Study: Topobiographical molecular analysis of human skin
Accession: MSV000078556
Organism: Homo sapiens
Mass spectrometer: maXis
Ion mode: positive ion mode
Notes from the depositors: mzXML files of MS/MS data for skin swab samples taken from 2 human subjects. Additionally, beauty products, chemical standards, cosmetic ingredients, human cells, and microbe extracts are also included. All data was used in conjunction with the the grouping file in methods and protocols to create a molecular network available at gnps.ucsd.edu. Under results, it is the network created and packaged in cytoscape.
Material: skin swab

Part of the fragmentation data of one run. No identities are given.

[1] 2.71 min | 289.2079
> 97.102;100
> 99.043;49
> 101.070;133
> 102.052;93
> 125.095;277
> 129.066;358
> 130.050;999
> 131.052;48
> 141.073;40
> 142.125;167
> 143.093;79
> 147.077;487
> 148.078;64
> 160.133;190
> 161.137;70
> 202.106;72
> 226.141;54
> 253.153;56
> 254.139;458
> 255.143;55
> 271.165;201
> 272.159;70

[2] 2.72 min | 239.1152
> 101.060;235
> 101.881;235
> 115.049;333
> 125.080;235
> 128.062;382
> 135.117;294
> 137.103;245
> 139.076;235
> 148.057;245
> 150.062;264
> 155.083;255
> 175.111;431
> 186.101;245
> 187.076;245
> 190.099;245
> 195.046;255
> 197.081;245
> 201.090;333
> 219.103;999
> 220.106;313
> 237.115;323
> 237.146;333

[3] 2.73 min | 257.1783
> 91.055;22
> 101.070;39
> 111.081;999
> 112.082;130
> 128.106;22
> 129.066;541
> 130.048;69
> 130.068;25
> 147.076;237
> 148.078;30
> 199.130;23
> 240.121;26
> 242.180;23

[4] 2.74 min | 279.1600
> 91.057;160
> 119.051;264
> 131.081;180
> 139.036;305
> 145.101;180
> 151.047;278
> 155.107;174
> 156.111;160
> 165.113;180
> 169.056;999
> 170.058;166
> 181.080;174
> 183.138;180
> 207.065;388
> 208.102;298
> 209.156;180
> 222.043;174
> 233.156;166
> 262.095;222
> 262.121;243
> 263.108;222
> 277.109;208

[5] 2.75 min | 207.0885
> 91.055;28
> 119.049;236
> 120.052;28
> 121.028;42
> 147.044;421
> 148.047;44
> 149.023;59
> 157.039;47
> 175.039;999
> 176.043;74
> 177.045;25
> 179.071;61
> 192.042;148
> 193.045;23

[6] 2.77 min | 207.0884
> 93.033;85
> 102.043;43
> 105.033;39
> 107.048;107
> 111.083;56
> 117.032;87
> 118.042;112
> 119.048;304
> 120.052;46
> 133.057;41
> 147.043;522
> 148.047;72
> 149.020;92
> 149.096;92
> 150.098;57
> 157.042;146
> 164.049;61
> 173.138;43
> 175.038;999
> 176.042;258
> 179.069;62
> 192.044;191

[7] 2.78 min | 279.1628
> 98.100;50
> 102.043;48
> 111.082;77
> 123.041;43
> 124.009;72
> 139.112;70
> 140.990;43
> 151.048;213
> 152.030;174
> 153.013;53
> 153.122;44
> 169.058;999
> 170.059;126
> 171.058;46
> 185.024;48
> 218.128;70
> 237.086;46
> 243.156;73
> 259.084;56
> 262.103;229
> 263.109;51
> 277.140;104

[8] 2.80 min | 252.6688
> 95.048;139
> 109.066;84
> 116.016;84
> 121.105;95
> 137.099;84
> 144.010;260
> 149.031;88
> 162.022;146
> 168.066;88
> 189.124;84
> 192.127;91
> 193.118;88
> 195.095;165
> 199.062;190
> 211.075;99
> 217.123;106
> 223.094;146
> 227.126;88
> 230.070;102
> 244.127;490
> 250.133;95
> 251.126;999

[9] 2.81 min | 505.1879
> 105.074;229
> 130.978;239
> 178.967;229
> 181.047;999
> 197.016;239
> 215.013;250
> 237.002;437
> 246.164;416
> 247.092;479
> 259.014;239
> 261.159;302
> 266.100;250
> 267.152;323
> 276.012;292
> 297.104;292
> 312.111;271
> 345.099;302
> 411.090;250
> 432.094;260
> 501.876;239
> 502.131;281
> 503.123;510

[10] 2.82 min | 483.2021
> 110.035;61
> 125.022;43
> 140.045;42
> 151.039;50
> 153.054;168
> 155.069;51
> 171.061;53
> 181.049;999
> 182.052;177
> 199.061;169
> 200.061;47
> 207.063;86
> 231.064;155
> 241.072;50
> 249.076;78
> 283.083;78
> 313.082;47
> 325.095;121
> 325.135;54
> 343.102;108
> 344.111;55
> 481.234;49

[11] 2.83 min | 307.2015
> 111.117;36
> 116.016;64
> 129.126;21
> 130.051;26
> 144.011;96
> 162.022;999
> 163.026;56
> 164.018;29
> 187.114;52
> 195.035;26
> 204.138;23
> 272.129;32
> 290.143;187
> 291.150;60
> 291.189;25
> 292.147;21
> 305.138;32

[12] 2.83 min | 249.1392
> 105.033;829
> 115.055;999
> 116.063;613
> 117.068;443
> 128.060;704
> 129.068;465
> 131.047;465
> 141.072;477
> 144.058;784
> 144.087;352
> 147.084;363
> 155.060;670
> 159.068;545
> 160.048;534
> 160.085;375
> 161.038;352
> 161.055;431
> 171.043;443
> 187.072;477
> 204.078;352
> 216.087;352
> 231.099;352

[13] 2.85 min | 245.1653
> 97.101;388
> 104.039;182
> 107.083;254
> 110.102;198
> 121.103;190
> 125.058;198
> 125.096;999
> 135.085;182
> 143.111;198
> 153.088;293
> 158.996;190
> 160.055;206
> 168.113;246
> 171.100;935
> 189.113;896
> 191.101;246
> 194.132;190
> 196.088;198
> 207.062;238
> 209.116;230
> 209.145;190
> 227.128;412

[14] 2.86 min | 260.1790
> 109.065;362
> 118.040;376
> 129.067;391
> 133.053;391
> 153.091;492
> 160.063;738
> 161.068;478
> 168.149;391
> 171.102;767
> 188.057;550
> 189.107;623
> 198.078;376
> 207.138;767
> 208.142;434
> 209.153;391
> 215.092;405
> 224.080;376
> 225.144;449
> 227.129;999
> 245.138;536
> 252.086;405
> 258.171;449

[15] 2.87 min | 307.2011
> 98.102;26
> 111.116;53
> 116.015;110
> 129.126;45
> 144.012;135
> 162.022;999
> 163.027;36
> 175.013;28
> 179.047;53
> 181.050;60
> 187.113;58
> 202.106;31
> 215.977;28
> 245.119;42
> 246.208;28
> 249.071;27
> 272.130;42
> 277.121;41
> 289.143;46
> 290.142;269
> 291.145;43
> 305.131;39

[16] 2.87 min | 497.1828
> 108.021;33
> 110.036;36
> 125.060;26
> 138.032;48
> 140.047;31
> 151.039;48
> 153.055;138
> 167.070;30
> 171.064;32
> 181.049;999
> 182.052;105
> 199.060;148
> 267.159;27
> 295.158;28
> 297.147;54
> 325.091;133
> 326.097;26
> 337.102;31
> 343.104;203
> 344.106;48
> 345.109;30
> 495.179;50

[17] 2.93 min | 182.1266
> 101.097;37
> 107.070;99
> 154.074;32
> 160.075;22
> 163.133;999
> 164.137;123
> 180.073;25

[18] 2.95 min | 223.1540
> 98.972;232
> 109.098;242
> 115.003;242
> 115.074;222
> 121.101;242
> 123.015;242
> 125.095;262
> 129.092;222
> 137.062;272
> 149.094;283
> 151.070;414
> 163.134;999
> 164.143;232
> 184.148;242
> 189.091;232
> 191.145;232
> 200.076;242
> 207.065;323
> 207.116;242
> 214.124;969
> 216.108;252
> 221.114;333

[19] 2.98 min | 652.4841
> 102.060;76
> 153.058;73
> 159.116;71
> 177.112;71
> 183.033;65
> 213.125;68
> 229.130;65
> 236.147;68
> 247.104;65
> 259.818;73
> 274.084;84
> 299.133;79
> 307.154;111
> 309.162;103
> 327.127;71
> 337.103;999
> 338.104;190
> 342.913;68
> 380.089;68
> 416.266;79
> 510.703;87
> 635.389;157

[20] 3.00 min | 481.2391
> 122.037;112
> 137.059;999
> 138.060;157
> 179.084;131
> 194.074;353
> 225.087;157
> 252.079;104
> 265.086;165
> 269.077;104
> 271.096;120
> 285.111;297
> 286.121;123
> 297.112;694
> 299.116;109
> 309.110;151
> 321.132;154
> 327.124;112
> 328.124;126
> 421.165;353
> 433.162;269
> 451.168;126
> 463.174;106

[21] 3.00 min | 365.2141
> 116.016;367
> 121.062;265
> 148.052;367
> 151.113;438
> 162.023;500
> 162.056;265
> 169.122;489
> 170.031;285
> 179.049;969
> 185.154;775
> 198.035;275
> 201.091;428
> 216.096;316
> 218.130;428
> 236.139;949
> 244.134;357
> 329.151;398
> 330.138;999
> 347.165;795
> 348.155;561
> 363.136;357
> 363.181;387

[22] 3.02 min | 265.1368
> 115.053;226
> 116.061;53
> 117.070;115
> 128.062;65
> 131.052;56
> 145.064;249
> 147.043;83
> 155.061;66
> 160.050;54
> 173.059;871
> 174.062;147
> 190.062;428
> 203.070;190
> 205.085;999
> 206.089;209
> 209.117;142
> 217.086;328
> 218.088;55
> 223.094;108
> 235.096;150
> 249.147;111
> 265.139;176

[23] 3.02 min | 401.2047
> 156.056;221
> 167.070;719
> 168.073;203
> 173.071;227
> 207.066;218
> 217.086;999
> 219.079;227
> 219.100;194
> 220.089;146
> 239.081;167
> 247.094;158
> 248.080;158
> 272.149;647
> 282.079;152
> 307.096;271
> 330.110;397
> 331.116;587
> 332.115;200
> 339.123;179
> 351.122;391
> 383.148;692
> 384.152;253

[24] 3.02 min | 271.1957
> 97.100;38
> 101.070;76
> 107.085;33
> 125.059;26
> 125.096;294
> 129.066;280
> 130.050;999
> 131.052;52
> 142.121;192
> 143.127;28
> 145.059;24
> 147.076;520
> 148.078;54
> 225.155;36
> 226.148;26
> 251.120;24
> 253.088;24
> 253.154;48
> 254.138;110
> 255.148;32
> 256.145;20

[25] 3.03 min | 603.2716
> 105.069;500
> 190.060;478
> 197.077;391
> 205.084;478
> 206.090;413
> 235.097;380
> 265.110;999
> 271.164;488
> 291.116;391
> 293.151;727
> 307.156;358
> 331.120;391
> 332.116;424
> 337.107;337
> 363.188;413
> 365.130;684
> 401.154;347
> 415.157;347
> 445.167;391
> 469.156;358
> 521.252;315
> 601.193;456

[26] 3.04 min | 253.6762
> 116.017;456
> 118.013;163
> 133.105;104
> 144.011;462
> 144.103;120
> 162.022;944
> 162.113;133
> 163.071;117
> 165.015;101
> 169.114;124
> 186.131;205
> 202.134;999
> 203.136;166
> 219.100;127
> 224.080;101
> 230.137;133
> 235.132;120
> 237.161;133
> 245.135;787
> 246.135;130
> 251.130;114
> 251.163;273

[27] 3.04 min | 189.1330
> 85.953;27
> 89.042;30
> 93.070;52
> 95.046;31
> 97.100;199
> 101.098;45
> 102.045;45
> 107.086;124
> 108.090;27
> 115.050;28
> 117.068;24
> 125.096;999
> 126.034;31
> 126.100;181
> 135.082;49
> 136.041;33
> 143.107;51
> 147.117;29
> 153.091;137
> 154.100;27
> 171.100;461
> 172.107;60

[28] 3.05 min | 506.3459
> 95.063;459
> 131.071;459
> 137.063;541
> 144.099;917
> 167.106;459
> 179.055;410
> 186.127;541
> 195.123;524
> 255.058;410
> 261.053;410
> 263.084;410
> 265.141;884
> 267.158;967
> 269.175;508
> 277.087;459
> 317.138;573
> 319.141;492
> 321.125;999
> 321.164;459
> 348.112;492
> 369.119;573
> 504.207;426

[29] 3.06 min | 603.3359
> 158.993;73
> 179.055;73
> 181.047;82
> 189.031;73
> 209.048;104
> 211.165;96
> 227.062;346
> 245.071;279
> 263.078;138
> 265.136;146
> 320.117;76
> 365.136;236
> 410.719;82
> 415.106;82
> 415.163;999
> 416.167;132
> 417.148;149
> 417.182;163
> 431.139;96
> 433.177;110
> 508.687;82
> 601.258;101

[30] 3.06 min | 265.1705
> 105.038;128
> 115.054;147
> 121.066;119
> 121.101;174
> 124.989;124
> 129.052;192
> 155.067;156
> 157.044;119
> 173.057;311
> 184.155;137
> 190.060;431
> 191.069;165
> 197.117;238
> 203.072;147
> 205.085;353
> 209.116;999
> 218.091;124
> 223.093;202
> 231.140;133
> 249.149;311
> 263.126;151
> 263.164;206

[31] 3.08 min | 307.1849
> 100.045;448
> 109.067;431
> 119.088;465
> 123.038;431
> 126.107;413
> 172.007;413
> 182.066;413
> 183.079;482
> 186.104;413
> 194.078;413
> 202.111;431
> 207.131;431
> 216.099;448
> 222.096;448
> 224.145;500
> 226.117;431
> 242.089;413
> 244.141;482
> 247.098;431
> 252.168;672
> 264.043;465
> 305.134;999

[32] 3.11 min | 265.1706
> 99.043;287
> 115.059;176
> 133.103;170
> 141.089;261
> 155.104;379
> 167.106;261
> 173.095;242
> 173.118;189
> 191.106;183
> 192.108;163
> 196.097;170
> 203.105;235
> 204.049;176
> 209.116;588
> 210.122;229
> 218.070;170
> 224.813;163
> 231.145;242
> 245.949;176
> 249.148;255
> 258.106;235
> 263.127;999

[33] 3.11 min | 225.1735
> 105.068;97
> 109.106;104
> 119.082;156
> 121.100;97
> 123.089;160
> 125.106;156
> 131.086;119
> 135.081;141
> 137.096;171
> 148.084;104
> 149.096;345
> 158.047;104
> 175.036;141
> 184.155;152
> 189.127;111
> 191.107;100
> 201.109;97
> 207.062;145
> 207.137;999
> 208.140;308
> 209.114;141
> 209.152;200

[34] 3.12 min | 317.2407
> 105.034;452
> 107.048;294
> 111.078;115
> 129.068;192
> 130.049;351
> 133.065;91
> 135.078;115
> 147.076;203
> 148.076;128
> 149.060;999
> 150.064;122
> 181.066;88
> 187.112;223
> 211.072;88
> 241.121;95
> 247.063;88
> 281.151;172
> 282.163;111
> 283.094;162
> 299.144;108
> 299.197;557
> 315.121;101

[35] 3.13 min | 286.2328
> 101.060;302
> 107.087;519
> 125.093;286
> 126.103;201
> 136.085;194
> 143.114;194
> 167.106;194
> 168.151;194
> 177.162;194
> 193.145;209
> 209.121;310
> 211.130;209
> 227.126;999
> 228.131;302
> 232.027;201
> 233.113;209
> 233.184;279
> 236.133;201
> 244.887;217
> 251.131;472
> 268.227;286
> 269.132;449

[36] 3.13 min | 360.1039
> 105.034;286
> 151.082;93
> 160.020;474
> 161.026;101
> 163.075;830
> 164.077;125
> 167.067;82
> 181.052;93
> 185.053;79
> 195.056;131
> 208.060;112
> 239.026;226
> 241.044;188
> 246.078;95
> 265.187;101
> 267.147;79
> 285.032;120
> 319.239;79
> 325.091;76
> 342.053;999
> 343.056;152
> 360.107;76

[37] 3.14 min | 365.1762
> 105.033;328
> 107.045;442
> 125.107;357
> 129.094;385
> 131.060;328
> 149.060;328
> 166.090;357
> 184.159;328
> 185.045;357
> 185.083;328
> 188.160;385
> 200.143;399
> 202.114;328
> 221.143;343
> 248.077;343
> 248.141;999
> 269.119;343
> 323.105;357
> 339.160;357
> 349.229;343
> 352.078;385
> 363.178;799

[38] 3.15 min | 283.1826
> 105.067;595
> 139.082;666
> 159.123;595
> 161.098;595
> 165.069;951
> 166.074;666
> 168.208;571
> 169.104;571
> 184.155;880
> 197.161;571
> 209.055;737
> 213.099;595
> 226.186;642
> 227.174;642
> 245.117;857
> 249.083;595
> 253.086;904
> 255.713;737
> 265.151;857
> 267.156;999
> 269.141;809
> 281.136;809

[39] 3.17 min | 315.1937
> 105.032;162
> 105.070;152
> 107.049;999
> 108.052;115
> 109.101;42
> 121.063;58
> 129.064;230
> 130.049;45
> 131.045;45
> 133.064;544
> 134.067;39
> 135.068;38
> 147.076;61
> 149.060;713
> 150.063;90
> 151.111;65
> 177.088;51
> 186.148;43
> 191.111;90
> 280.152;66
> 297.181;46
> 315.196;52

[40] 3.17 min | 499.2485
> 133.068;135
> 138.040;175
> 139.037;265
> 161.055;141
> 181.050;547
> 217.138;147
> 222.049;135
> 234.140;147
> 237.057;147
> 258.084;135
> 265.075;192
> 301.110;135
> 333.109;181
> 337.106;999
> 338.109;152
> 393.148;152
> 420.108;141
> 496.194;237
> 496.693;141
> 497.181;141
> 497.235;164
> 497.284;158

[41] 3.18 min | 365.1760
> 104.110;618
> 119.085;571
> 123.045;999
> 131.046;547
> 135.083;642
> 153.055;571
> 163.074;856
> 165.055;737
> 182.090;618
> 191.106;547
> 195.066;547
> 209.046;642
> 243.095;904
> 250.153;547
> 251.136;642
> 252.183;547
> 254.002;666
> 255.023;547
> 285.181;571
> 304.157;594
> 348.190;571
> 363.175;880

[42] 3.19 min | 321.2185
> 116.016;93
> 125.128;36
> 143.142;21
> 144.011;175
> 162.022;999
> 163.023;40
> 164.015;52
> 167.030;22
> 179.052;24
> 201.133;33
> 265.139;22
> 267.218;21
> 285.170;22
> 304.157;273
> 305.162;59
> 319.149;29

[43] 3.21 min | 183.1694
> 95.081;58
> 97.969;66
> 98.094;61
> 108.017;64
> 109.065;117
> 116.050;61
> 121.099;101
> 122.037;64
> 123.012;58
> 123.040;109
> 125.055;127
> 135.117;66
> 138.034;64
> 138.099;101
> 141.959;58
> 153.053;119
> 155.999;61
> 156.138;999
> 157.139;180
> 164.074;58
> 171.082;69
> 181.049;429

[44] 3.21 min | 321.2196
> 105.034;120
> 105.068;80
> 116.018;109
> 141.131;69
> 144.013;120
> 160.991;96
> 162.022;999
> 163.022;72
> 164.025;123
> 179.005;96
> 181.044;99
> 184.157;88
> 197.015;107
> 201.132;101
> 205.075;77
> 229.002;88
> 230.070;469
> 230.153;69
> 231.067;77
> 285.066;75
> 304.156;248
> 305.165;88

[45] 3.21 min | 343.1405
> 105.033;808
> 115.053;60
> 122.036;98
> 125.021;60
> 137.056;60
> 138.031;63
> 140.042;88
> 145.051;95
> 149.056;70
> 150.985;95
> 163.074;999
> 164.079;160
> 181.049;613
> 182.054;86
> 199.063;102
> 232.946;63
> 238.059;91
> 265.013;77
> 283.026;112
> 306.997;67
> 325.089;316
> 332.667;77

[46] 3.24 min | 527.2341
> 105.033;55
> 123.118;57
> 125.058;84
> 140.047;54
> 149.062;68
> 153.054;129
> 154.060;88
> 161.098;63
> 171.066;57
> 181.050;999
> 182.050;143
> 185.080;302
> 199.058;98
> 207.099;61
> 231.068;52
> 233.079;55
> 319.156;88
> 321.178;69
> 325.091;145
> 327.131;66
> 343.099;298
> 344.101;49

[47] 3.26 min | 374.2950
> 107.090;285
> 110.986;285
> 117.072;285
> 119.083;299
> 131.051;299
> 135.120;454
> 136.127;324
> 143.094;311
> 144.103;324
> 153.123;299
> 165.056;299
> 171.140;688
> 179.063;480
> 194.083;493
> 199.168;999
> 205.047;337
> 225.054;324
> 267.124;324
> 297.167;584
> 298.175;311
> 341.198;532
> 342.118;324

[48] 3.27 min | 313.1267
> 91.053;83
> 104.858;77
> 105.033;475
> 106.036;97
> 124.084;69
> 149.059;999
> 151.040;166
> 153.093;69
> 181.123;72
> 184.156;119
> 194.072;77
> 198.112;97
> 227.069;91
> 253.109;72
> 261.180;157
> 270.727;94
> 277.187;83
> 280.138;97
> 289.268;75
> 295.080;119
> 296.289;83
> 311.183;121

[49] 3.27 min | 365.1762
> 105.064;320
> 122.070;320
> 137.094;320
> 145.096;295
> 167.077;346
> 168.146;384
> 181.126;346
> 187.150;371
> 192.086;397
> 195.098;307
> 201.092;333
> 209.141;358
> 219.085;307
> 225.096;320
> 243.102;358
> 246.951;333
> 249.141;320
> 289.160;320
> 301.179;320
> 307.112;307
> 346.826;320
> 363.177;999

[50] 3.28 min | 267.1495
> 95.089;316
> 98.100;367
> 107.083;341
> 109.067;506
> 125.100;670
> 167.106;455
> 168.069;341
> 171.114;392
> 172.114;329
> 173.132;354
> 184.160;392
> 191.106;405
> 205.093;480
> 210.161;341
> 231.096;329
> 243.030;493
> 245.050;405
> 252.155;569
> 257.092;354
> 258.090;329
> 263.054;341
> 265.139;999

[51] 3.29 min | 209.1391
> 91.052;58
> 105.033;473
> 109.066;86
> 109.100;61
> 111.042;172
> 111.081;101
> 118.077;63
> 125.058;66
> 131.053;68
> 137.054;63
> 143.073;61
> 149.060;999
> 150.058;104
> 151.118;61
> 163.036;61
> 179.002;61
> 182.125;61
> 191.073;61
> 191.105;233
> 193.057;61
> 207.065;68
> 207.102;101

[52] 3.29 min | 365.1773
> 95.048;438
> 111.084;473
> 124.048;403
> 143.073;420
> 173.132;438
> 185.110;420
> 187.066;420
> 195.092;403
> 206.091;420
> 231.150;403
> 233.128;491
> 249.071;420
> 251.125;911
> 265.139;456
> 290.101;420
> 292.190;438
> 309.177;666
> 314.243;438
> 322.159;420
> 331.189;526
> 349.207;578
> 363.177;999

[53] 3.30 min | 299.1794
> 105.066;313
> 125.061;578
> 127.035;313
> 127.112;325
> 145.058;469
> 147.043;337
> 173.105;349
> 181.118;409
> 189.089;710
> 205.126;554
> 209.101;325
> 209.154;433
> 211.069;337
> 229.071;421
> 255.138;325
> 263.161;349
> 265.143;590
> 275.253;361
> 277.086;397
> 283.098;373
> 283.153;999
> 297.169;818

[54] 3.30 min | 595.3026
> 123.042;151
> 151.038;999
> 152.042;170
> 169.049;188
> 193.084;133
> 251.159;234
> 252.165;115
> 265.145;624
> 266.154;144
> 279.123;101
> 281.132;151
> 283.148;115
> 291.080;112
> 295.078;123
> 313.092;660
> 314.092;188
> 337.196;115
> 351.183;173
> 365.137;270
> 365.184;123
> 366.140;144
> 380.105;108

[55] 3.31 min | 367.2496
> 167.069;73
> 170.153;42
> 173.020;40
> 178.078;46
> 180.065;66
> 187.077;49
> 191.068;52
> 202.106;59
> 221.126;40
> 234.064;57
> 251.126;348
> 252.129;53
> 265.139;40
> 273.161;42
> 293.134;50
> 309.165;184
> 337.058;42
> 347.186;55
> 349.204;47
> 365.135;999
> 365.193;175
> 365.233;82

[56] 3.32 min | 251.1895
> 101.093;461
> 108.984;480
> 135.085;576
> 159.161;480
> 160.165;461
> 161.128;442
> 169.127;442
> 169.156;538
> 172.080;500
> 173.080;519
> 175.068;461
> 180.070;442
> 184.158;749
> 189.130;999
> 212.087;480
> 219.182;461
> 220.098;500
> 229.126;500
> 235.142;480
> 249.087;500
> 249.147;672
> 249.184;480

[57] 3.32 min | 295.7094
> 99.083;209
> 127.107;175
> 130.049;196
> 133.064;171
> 133.100;376
> 153.088;226
> 162.024;486
> 164.017;175
> 165.089;231
> 179.049;491
> 193.170;188
> 205.143;555
> 207.159;999
> 211.133;738
> 237.151;231
> 242.143;201
> 259.154;209
> 277.179;201
> 279.156;218
> 293.173;265
> 293.215;192
> 294.167;235

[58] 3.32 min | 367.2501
> 91.053;38
> 143.089;41
> 157.121;41
> 166.100;43
> 183.092;46
> 195.097;87
> 205.124;39
> 231.098;44
> 243.045;39
> 251.125;208
> 251.165;67
> 279.110;39
> 280.110;39
> 291.153;46
> 293.140;41
> 309.168;135
> 309.213;43
> 319.168;54
> 321.096;41
> 332.729;56
> 365.137;999
> 365.191;175

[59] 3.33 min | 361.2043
> 105.034;520
> 124.998;71
> 125.096;129
> 131.085;73
> 137.059;106
> 160.128;73
> 163.075;999
> 164.078;106
> 167.069;129
> 173.127;76
> 181.035;73
> 181.084;106
> 246.077;120
> 253.086;82
> 255.093;79
> 273.179;73
> 301.110;103
> 309.205;106
> 314.092;76
> 326.212;73
> 327.213;118
> 341.210;73

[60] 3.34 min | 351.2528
> 133.100;347
> 143.963;375
> 145.065;347
> 147.074;375
> 150.103;361
> 183.076;333
> 185.118;333
> 193.079;333
> 207.119;361
> 215.106;361
> 218.000;375
> 225.066;375
> 234.855;444
> 235.093;763
> 242.132;333
> 256.155;375
> 256.203;444
> 264.130;333
> 293.133;999
> 333.199;652
> 349.159;583
> 349.201;749

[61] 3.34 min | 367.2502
> 141.103;54
> 143.089;46
> 145.063;46
> 153.090;42
> 155.100;47
> 169.168;49
> 178.112;46
> 192.009;44
> 193.145;49
> 207.093;44
> 215.182;49
> 224.119;49
> 231.077;46
> 251.125;140
> 252.130;73
> 291.161;51
> 293.136;54
> 309.165;122
> 310.159;57
> 349.200;71
> 365.135;999
> 365.195;238

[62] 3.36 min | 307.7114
> 127.111;234
> 129.085;234
> 155.084;243
> 173.043;243
> 182.052;270
> 183.141;252
> 210.082;252
> 210.146;252
> 219.158;387
> 232.100;252
> 236.075;495
> 242.766;279
> 256.161;423
> 257.177;279
> 260.886;243
> 289.129;342
> 291.208;243
> 299.170;243
> 300.178;351
> 301.117;270
> 305.136;999
> 306.141;585

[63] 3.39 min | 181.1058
> 103.054;74
> 105.033;999
> 106.037;253
> 107.069;80
> 114.022;69
> 123.046;261
> 125.058;61
> 131.083;63
> 134.056;55
> 137.096;69
> 139.974;55
> 140.045;66
> 155.068;107
> 155.099;63
> 161.015;58
> 163.032;63
> 163.076;201
> 163.131;66
> 164.138;66
> 165.054;55
> 165.089;55
> 171.051;66
